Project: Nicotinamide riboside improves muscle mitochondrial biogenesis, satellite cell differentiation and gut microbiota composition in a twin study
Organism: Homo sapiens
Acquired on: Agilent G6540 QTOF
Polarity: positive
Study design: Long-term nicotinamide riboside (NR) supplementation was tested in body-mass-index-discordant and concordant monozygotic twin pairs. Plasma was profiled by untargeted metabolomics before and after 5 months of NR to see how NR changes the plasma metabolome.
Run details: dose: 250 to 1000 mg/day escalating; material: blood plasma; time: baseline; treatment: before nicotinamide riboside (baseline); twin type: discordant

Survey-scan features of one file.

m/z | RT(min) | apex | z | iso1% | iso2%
1552.262 | 3.31 | 1.5e3 | 1 | 48 | -
1386.335 | 3.31 | 1.4e3 | - | - | -
1005.515 | 3.31 | 1.2e3 | 1 | 69 | 40
473.322 | 3.31 | 1.1e3 | - | - | -
1470.299 | 3.31 | 1.1e3 | - | - | -
1550.263 | 3.31 | 9.7e2 | - | - | -
1509.285 | 3.31 | 7.3e2 | - | - | -
294.842 | 3.31 | 5.9e2 | - | - | -
1088.482 | 3.31 | 5.7e2 | - | - | -
630.690 | 3.31 | 5.3e2 | - | - | -
1593.241 | 3.31 | 4.6e2 | - | - | -
265.131 | 3.31 | 4.6e2 | - | - | -
1512.284 | 3.31 | 4.5e2 | 1 | 54 | -
1052.496 | 3.31 | 4.1e2 | - | - | -
415.282 | 3.32 | 2.1e3 | 1 | 43 | -
503.332 | 3.32 | 1.8e3 | - | - | -
429.297 | 3.32 | 1.5e3 | 1 | 22 | -
1382.335 | 3.32 | 1.1e3 | - | - | -
401.265 | 3.32 | 1.1e3 | - | - | -
577.370 | 3.32 | 7.6e2 | - | - | -
294.846 | 3.32 | 5.7e2 | - | - | -
1004.514 | 3.32 | 5.2e2 | - | - | -
1300.375 | 3.33 | 2.0e3 | 1 | 46 | 51
1298.378 | 3.33 | 1.7e3 | - | - | -
1215.414 | 3.33 | 1.3e3 | - | - | -
547.360 | 3.33 | 1.3e3 | 1 | 40 | -
591.384 | 3.33 | 1.1e3 | 1 | 33 | -
1173.435 | 3.33 | 8.8e2 | 1 | 98 | -
1595.234 | 3.33 | 5.3e2 | - | - | -
1172.437 | 3.33 | 4.9e2 | - | - | -
1384.339 | 3.34 | 1.8e3 | - | - | -
1468.299 | 3.34 | 1.6e3 | - | - | -
1047.496 | 3.34 | 1.2e3 | - | - | -
533.344 | 3.34 | 9.9e2 | 1 | 45 | -
1554.259 | 3.34 | 9.3e2 | 1 | 54 | 39
1425.319 | 3.34 | 7.0e2 | 1 | 87 | -
460.311 | 3.34 | 6.9e2 | - | - | -
1257.398 | 3.34 | 6.6e2 | 1 | 121 | 86
1216.916 | 3.34 | 4.3e2 | - | - | -
838.590 | 3.34 | 4.2e2 | - | - | -
1471.301 | 3.34 | 4.2e2 | 1 | 97 | -
1387.338 | 3.34 | 4.1e2 | - | - | -
374.808 | 3.35 | 2.1e3 | - | - | -
1090.479 | 3.35 | 8.2e2 | 1 | 74 | -
1467.296 | 3.35 | 8.0e2 | - | - | -
561.375 | 3.35 | 7.6e2 | - | - | -
1133.457 | 3.35 | 7.0e2 | - | - | -
635.411 | 3.35 | 7.0e2 | - | - | -
1551.261 | 3.35 | 5.3e2 | - | - | -
126.921 | 3.35 | 5.0e2 | - | - | -
1426.815 | 3.35 | 5.0e2 | - | - | -
621.394 | 3.35 | 4.4e2 | - | - | -
417.278 | 3.35 | 3.8e2 | - | - | -
1134.454 | 3.36 | 1.1e3 | 1 | 29 | 29
517.347 | 3.36 | 9.3e2 | - | - | -
1299.376 | 3.36 | 9.0e2 | - | - | -
1383.341 | 3.36 | 8.3e2 | - | - | -
233.079 | 3.36 | 7.3e2 | - | - | -
1175.434 | 3.36 | 6.1e2 | 1 | 56 | -
1344.357 | 3.36 | 4.5e2 | - | - | -
459.307 | 3.37 | 1.9e3 | - | - | -
489.317 | 3.37 | 1.4e3 | - | - | -
679.435 | 3.37 | 4.1e2 | - | - | -
357.240 | 3.38 | 1.3e3 | - | - | -
196.073 | 3.38 | 1.2e3 | - | - | -
189.053 | 3.38 | 1.0e3 | - | - | -
445.292 | 3.38 | 9.8e2 | - | - | -
621.399 | 3.38 | 4.0e2 | - | - | -
199.126 | 3.39 | 4.3e2 | - | - | -
882.496 | 3.41 | 1.6e3 | - | - | -
943.290 | 3.41 | 1.3e3 | - | - | -
924.359 | 3.41 | 1.1e3 | - | - | -
863.564 | 3.41 | 1.1e3 | - | - | -
899.431 | 3.41 | 8.2e2 | - | - | -
395.356 | 3.41 | 7.9e2 | - | - | -
1008.071 | 3.42 | 2.3e3 | - | - | -
817.711 | 3.42 | 1.9e3 | - | - | -
1010.069 | 3.42 | 1.7e3 | - | - | -
815.712 | 3.42 | 1.4e3 | - | - | -
540.446 | 3.42 | 1.4e3 | - | - | -
838.638 | 3.42 | 1.4e3 | - | - | -
861.569 | 3.42 | 1.3e3 | - | - | -
1004.081 | 3.42 | 1.3e3 | - | - | -
228.196 | 3.42 | 1.2e3 | - | - | -
1012.066 | 3.42 | 1.1e3 | - | - | -
710.347 | 3.42 | 1.1e3 | - | - | -
796.782 | 3.42 | 1.1e3 | - | - | -
166.086 | 3.42 | 1.1e3 | - | - | -
901.430 | 3.42 | 1.0e3 | - | - | -
903.426 | 3.42 | 9.8e2 | - | - | -
190.823 | 3.42 | 8.5e2 | - | - | -
636.419 | 3.42 | 7.9e2 | - | - | -
922.361 | 3.42 | 7.3e2 | - | - | -
1014.071 | 3.42 | 7.2e2 | - | - | -
989.142 | 3.42 | 6.9e2 | - | - | -
246.108 | 3.42 | 6.8e2 | - | - | -
364.343 | 3.42 | 6.7e2 | - | - | -
1002.082 | 3.42 | 6.3e2 | - | - | -
308.295 | 3.42 | 6.3e2 | - | - | -
706.352 | 3.42 | 6.2e2 | - | - | -
968.213 | 3.42 | 5.7e2 | - | - | -
786.274 | 3.42 | 5.5e2 | - | - | -
363.306 | 3.42 | 5.5e2 | - | - | -
798.782 | 3.42 | 5.2e2 | - | - | -
860.214 | 3.42 | 5.0e2 | - | - | -
947.284 | 3.42 | 4.7e2 | - | - | -
158.152 | 3.42 | 4.3e2 | - | - | -
858.211 | 3.42 | 3.8e2 | - | - | -
376.297 | 3.43 | 2.0e3 | - | - | -
1006.080 | 3.43 | 1.9e3 | - | - | -
560.486 | 3.43 | 1.6e3 | - | - | -
410.622 | 3.43 | 1.5e3 | - | - | -
264.755 | 3.43 | 1.4e3 | - | - | -
412.620 | 3.43 | 1.3e3 | - | - | -
55.990 | 3.43 | 1.2e3 | - | - | -
987.149 | 3.43 | 1.1e3 | - | - | -
558.491 | 3.43 | 1.0e3 | - | - | -
708.350 | 3.43 | 9.8e2 | - | - | -
784.280 | 3.43 | 9.5e2 | - | - | -
945.290 | 3.43 | 9.0e2 | - | - | -
782.285 | 3.43 | 8.5e2 | - | - | -
632.421 | 3.43 | 7.9e2 | - | - | -
122.081 | 3.43 | 6.8e2 | - | - | -
638.413 | 3.43 | 6.2e2 | - | - | -
962.217 | 3.43 | 5.3e2 | - | - | -
959.964 | 3.43 | 5.2e2 | - | - | -
991.141 | 3.43 | 4.8e2 | - | - | -
311.315 | 3.43 | 4.4e2 | - | - | -
316.321 | 3.43 | 4.0e2 | - | - | -
160.094 | 3.43 | 4.0e2 | - | - | -
143.116 | 3.43 | 3.9e2 | - | - | -
338.688 | 3.44 | 2.1e3 | - | - | -
334.693 | 3.44 | 1.7e3 | - | - | -
486.554 | 3.44 | 1.5e3 | - | - | -
484.555 | 3.44 | 1.4e3 | - | - | -
340.685 | 3.44 | 1.2e3 | - | - | -
634.415 | 3.44 | 1.1e3 | - | - | -
562.482 | 3.44 | 1.0e3 | - | - | -
482.556 | 3.44 | 8.3e2 | - | - | -
414.618 | 3.44 | 8.2e2 | - | - | -
212.142 | 3.44 | 7.7e2 | - | - | -
408.626 | 3.44 | 7.7e2 | - | - | -
247.132 | 3.44 | 5.1e2 | - | - | -
227.174 | 3.44 | 5.1e2 | - | - | -
990.100 | 3.44 | 4.8e2 | - | - | -
203.064 | 3.44 | 4.6e2 | - | - | -
878.510 | 3.44 | 4.4e2 | - | - | -
636.415 | 3.45 | 9.8e2 | - | - | -
488.551 | 3.45 | 9.3e2 | - | - | -
409.368 | 3.45 | 4.9e2 | - | - | -
556.489 | 3.45 | 4.9e2 | - | - | -
558.487 | 3.46 | 1.0e3 | - | - | -
500.286 | 3.46 | 5.5e2 | - | - | -
941.291 | 3.46 | 4.6e2 | - | - | -
71.037 | 3.48 | 7.5e2 | - | - | -
142.087 | 3.53 | 1.5e3 | - | - | -
632.418 | 3.53 | 4.7e2 | - | - | -
115.062 | 3.53 | 3.9e2 | - | - | -
366.372 | 3.54 | 1.1e3 | - | - | -
497.342 | 3.54 | 8.2e2 | - | - | -
488.548 | 3.54 | 7.0e2 | - | - | -
547.400 | 3.54 | 6.6e2 | - | - | -
206.046 | 3.54 | 5.7e2 | - | - | -
227.033 | 3.54 | 5.5e2 | - | - | -
128.072 | 3.54 | 5.1e2 | - | - | -
782.567 | 3.54 | 4.4e2 | - | - | -
1004.074 | 3.54 | 4.3e2 | - | - | -
188.826 | 3.55 | 2.1e3 | - | - | -
173.092 | 3.55 | 1.9e3 | - | - | -
189.058 | 3.55 | 1.1e3 | - | - | -
184.047 | 3.55 | 9.5e2 | - | - | -
470.582 | 3.55 | 8.1e2 | - | - | -
1008.072 | 3.55 | 7.3e2 | - | - | -
594.161 | 3.55 | 6.8e2 | - | - | -
1006.070 | 3.55 | 6.6e2 | - | - | -
391.343 | 3.55 | 6.4e2 | - | - | -
522.355 | 3.55 | 6.4e2 | - | - | -
260.071 | 3.55 | 6.3e2 | - | - | -
244.787 | 3.55 | 6.1e2 | - | - | -
996.094 | 3.55 | 5.8e2 | - | - | -
319.282 | 3.55 | 5.3e2 | - | - | -
546.507 | 3.55 | 5.2e2 | - | - | -
1012.067 | 3.55 | 4.8e2 | - | - | -
367.377 | 3.55 | 4.7e2 | - | - | -
313.155 | 3.55 | 4.7e2 | - | - | -
784.275 | 3.55 | 4.5e2 | - | - | -
786.201 | 3.55 | 4.5e2 | - | - | -
548.506 | 3.55 | 4.3e2 | - | - | -
283.007 | 3.56 | 2.0e3 | 1 | 21 | 77
336.323 | 3.56 | 1.9e3 | - | - | -
122.081 | 3.56 | 1.1e3 | - | - | -
276.196 | 3.56 | 1.1e3 | - | - | -
303.087 | 3.56 | 1.0e3 | - | - | -
312.156 | 3.56 | 9.7e2 | - | - | -
269.977 | 3.56 | 9.5e2 | - | - | -
468.582 | 3.56 | 8.3e2 | - | - | -
292.901 | 3.56 | 7.7e2 | - | - | -
271.974 | 3.56 | 7.5e2 | - | - | -
318.719 | 3.56 | 7.4e2 | - | - | -
308.116 | 3.56 | 7.4e2 | - | - | -
